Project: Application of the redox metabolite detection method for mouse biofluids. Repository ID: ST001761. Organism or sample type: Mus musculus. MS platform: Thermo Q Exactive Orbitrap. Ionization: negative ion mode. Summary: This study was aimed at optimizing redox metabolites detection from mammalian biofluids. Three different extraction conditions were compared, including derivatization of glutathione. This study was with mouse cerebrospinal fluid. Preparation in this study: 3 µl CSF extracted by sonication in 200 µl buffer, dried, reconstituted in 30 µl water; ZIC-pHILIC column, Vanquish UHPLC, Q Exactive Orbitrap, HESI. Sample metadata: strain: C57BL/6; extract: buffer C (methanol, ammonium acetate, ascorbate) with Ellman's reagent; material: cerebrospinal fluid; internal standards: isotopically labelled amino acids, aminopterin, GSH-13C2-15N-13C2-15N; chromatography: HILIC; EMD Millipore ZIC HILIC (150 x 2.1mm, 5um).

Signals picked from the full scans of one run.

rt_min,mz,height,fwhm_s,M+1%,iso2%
8.15,112.990,2.7e5,7,-,-
8.15,88.005,2.2e5,49,-,-
8.15,548.960,2.2e5,18,27,-
8.15,250.984,1.9e5,17,21,-
8.15,181.987,1.8e5,16,-,-
8.15,182.990,1.2e5,9,-,-
8.17,91.023,7.9e5,10,-,-
8.17,138.021,6.6e5,24,-,-
8.17,157.125,6.1e5,28,-,-
8.17,198.993,5.4e5,7,-,-
8.17,174.043,4.1e5,7,-,-
8.17,394.997,3.9e5,6,-,-
8.17,587.000,3.3e5,4,25,-
8.17,180.993,3.0e5,9,-,-
8.17,132.869,2.7e5,25,-,-
8.17,334.062,1.5e5,15,25,-
8.19,273.963,1.9e5,16,-,-
8.19,332.067,1.3e5,4,34,-
8.20,546.965,2.2e6,17,27,-
8.20,96.971,1.2e6,6,-,-
8.20,394.994,1.1e6,5,16,-
8.20,135.036,9.6e5,5,-,-
8.20,394.949,8.1e5,5,16,-
8.20,227.009,3.3e5,4,-,-
8.20,228.990,3.1e5,3,-,-
8.20,197.998,3.0e5,5,-,-
8.20,226.989,2.6e5,4,-,-
8.20,214.999,2.3e5,16,-,-
8.20,362.998,2.0e5,5,-,-
8.20,411.984,1.7e5,15,-,-
8.20,289.041,1.7e5,6,-,-
8.20,275.017,1.4e5,3,-,-
8.20,228.986,1.3e5,4,-,-
8.20,409.049,1.3e5,3,-,-
8.20,307.007,1.1e5,4,-,-
8.22,136.036,6.7e5,6,-,-
8.22,145.024,5.0e5,6,-,-
8.22,337.045,2.6e5,26,14,-
8.22,135.039,2.0e5,5,-,-
8.22,145.035,2.0e5,6,-,-
